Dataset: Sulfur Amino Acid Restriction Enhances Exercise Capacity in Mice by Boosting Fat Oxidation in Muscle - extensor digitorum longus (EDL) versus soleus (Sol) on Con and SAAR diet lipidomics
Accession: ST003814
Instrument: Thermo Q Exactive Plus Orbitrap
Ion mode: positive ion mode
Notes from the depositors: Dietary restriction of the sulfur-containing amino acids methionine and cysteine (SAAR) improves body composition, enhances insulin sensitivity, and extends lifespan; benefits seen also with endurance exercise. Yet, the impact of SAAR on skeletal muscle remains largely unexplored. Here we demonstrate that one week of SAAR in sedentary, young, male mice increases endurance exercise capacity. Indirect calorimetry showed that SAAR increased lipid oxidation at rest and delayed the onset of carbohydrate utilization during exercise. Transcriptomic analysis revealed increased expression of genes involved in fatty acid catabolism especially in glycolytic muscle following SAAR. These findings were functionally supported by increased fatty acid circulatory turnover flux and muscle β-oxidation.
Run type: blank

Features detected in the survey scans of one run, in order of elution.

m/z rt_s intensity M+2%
743.676 579 4.2e4 -
367.172 579 3.2e4 -
327.141 579 3.1e4 -
307.263 579 3.0e4 -
528.462 579 2.9e4 -
390.248 579 2.8e4 -
580.529 579 2.6e4 -
411.310 580 1.6e5 -
667.634 580 6.1e4 -
287.236 580 5.3e4 -
428.336 580 3.0e4 -
440.278 580 3.0e4 -
436.254 580 3.0e4 -
271.115 580 2.9e4 -
385.183 580 2.7e4 -
772.728 582 9.1e4 -
392.372 582 4.6e4 -
458.383 582 3.8e4 -
591.429 582 3.7e4 -
483.235 582 3.2e4 -
413.232 582 3.2e4 -
658.996 582 2.8e4 -
595.381 582 2.8e4 -
554.514 582 2.7e4 -
252.167 582 2.6e4 -
598.503 582 2.5e4 -
494.172 583 1.5e5 -
369.297 583 1.3e5 -
341.157 583 7.7e4 -
382.170 583 6.7e4 -
494.404 583 5.2e4 -
477.146 583 4.9e4 -
435.418 583 3.9e4 -
743.592 583 3.7e4 -
379.130 583 3.6e4 -
420.246 583 3.3e4 -
552.243 583 3.3e4 -
439.230 583 3.3e4 -
347.315 585 1.9e5 -
497.467 585 1.8e5 -
270.278 585 1.1e5 -
364.341 585 1.1e5 -
327.135 585 1.0e5 -
510.436 585 8.9e4 -
519.449 585 7.9e4 -
709.584 585 6.3e4 -
584.572 585 5.4e4 -
253.104 585 4.2e4 -
383.203 585 4.0e4 -
341.174 585 3.8e4 -
295.151 585 3.7e4 -
399.198 585 3.2e4 -
272.258 585 2.8e4 -
504.352 585 2.7e4 -
500.378 585 2.4e4 -
331.283 586 1.3e5 -
669.220 586 8.1e4 -
355.069 586 6.7e4 -
573.498 586 6.4e4 -
266.172 586 5.5e4 -
568.493 586 3.6e4 -
660.603 586 3.4e4 -
656.225 588 1.7e5 26
710.271 588 6.4e4 -
409.294 588 5.7e4 -
633.149 588 4.8e4 -
611.167 588 4.5e4 -
758.712 588 3.8e4 -
607.958 588 2.9e4 -
406.279 588 2.8e4 -
426.320 589 1.6e5 -
431.276 589 1.1e5 -
305.247 589 7.5e4 -
766.738 589 4.7e4 -
547.288 589 3.2e4 -
259.241 591 6.4e4 -
283.115 591 4.6e4 -
665.655 591 4.4e4 -
290.159 591 3.6e4 -
798.707 592 9.9e4 -
500.430 592 3.5e4 -
309.130 592 3.5e4 -
558.326 592 3.2e4 -
702.398 592 3.2e4 -
542.426 592 3.1e4 -
310.310 592 2.9e4 -
290.268 592 2.7e4 -
491.392 592 2.5e4 -
744.660 594 1.4e5 -
757.655 594 1.3e5 -
772.691 594 1.0e5 -
616.441 594 6.2e4 -
314.305 594 5.5e4 -
476.307 594 4.3e4 -
750.558 594 4.3e4 -
591.946 594 3.4e4 -
385.182 594 3.1e4 -
409.198 594 3.1e4 -
419.225 594 3.0e4 -
412.188 594 3.0e4 -
420.258 594 2.9e4 -
466.409 595 9.1e4 -
535.920 595 6.0e4 -
773.731 595 5.3e4 -
370.331 595 3.7e4 -
448.254 595 3.0e4 -
325.270 596 8.1e4 -
594.944 596 6.2e4 -
295.115 596 5.6e4 -
621.396 596 4.7e4 -
697.365 596 4.5e4 -
669.333 596 4.1e4 -
399.346 596 3.8e4 -
266.255 596 3.6e4 -
355.171 596 3.6e4 -
655.998 596 3.5e4 -
527.434 596 3.4e4 -
464.285 596 3.0e4 -
430.388 596 2.8e4 -
460.326 596 2.6e4 -
303.289 598 7.0e4 -
593.905 598 5.6e4 -
301.164 598 3.7e4 -
729.649 598 3.4e4 -
281.135 598 3.2e4 -
516.208 599 4.5e4 -
304.898 599 4.2e4 -
784.728 599 3.8e4 -
546.363 599 3.4e4 -
492.279 599 2.8e4 -
812.743 601 1.8e5 -
681.084 601 1.5e5 -
854.790 601 1.4e5 -
740.722 601 1.4e5 -
657.993 601 1.3e5 -
381.382 601 9.9e4 -
810.800 601 9.5e4 -
284.294 601 6.0e4 -
646.605 601 5.3e4 -
297.242 601 4.9e4 -
586.451 601 4.3e4 -
719.604 602 1.3e5 -
682.216 602 1.3e5 -
767.733 602 1.2e5 -
349.236 602 8.8e4 -
681.075 602 8.5e4 -
386.398 602 3.2e4 -
371.218 602 3.2e4 -
645.610 604 1.4e5 -
712.689 605 1.2e5 -
804.680 605 3.5e4 -
367.298 606 9.9e4 -
318.938 606 5.3e4 -
828.717 608 1.3e5 -
616.461 608 1.3e5 -
799.665 608 1.3e5 -
355.298 608 9.6e4 -
767.605 608 8.5e4 -
701.828 608 8.4e4 -
703.402 608 7.9e4 -
902.789 608 7.8e4 -
804.715 608 5.9e4 -
724.220 608 5.5e4 -
888.774 609 1.8e5 -
776.685 609 1.3e5 -
709.601 609 1.3e5 -
838.701 609 8.2e4 -
401.351 609 7.7e4 -
805.747 611 2.0e5 -
703.210 611 1.4e5 -
958.888 611 8.5e4 -
722.975 611 7.3e4 -
827.696 611 7.0e4 -
371.314 611 3.6e4 -
393.371 612 7.1e4 -
615.454 612 6.2e4 -
473.430 613 1.8e5 -
483.877 613 1.0e5 -
385.293 613 7.4e4 -
533.279 613 6.2e4 -
750.687 613 5.7e4 -
396.331 613 2.9e4 -
442.424 615 1.3e5 -
459.414 615 1.1e5 -
407.276 615 7.4e4 -
307.299 615 6.5e4 -
813.680 615 5.1e4 -
388.377 616 1.8e5 -
318.190 616 7.7e4 -
569.904 616 6.8e4 -
666.570 616 6.5e4 -
444.378 616 6.5e4 -
657.271 616 6.3e4 -
343.319 616 6.1e4 -
367.281 616 5.8e4 -
476.306 616 5.3e4 -
839.700 616 5.2e4 -
621.293 616 4.9e4 -
450.268 616 4.8e4 -
646.378 616 4.7e4 -
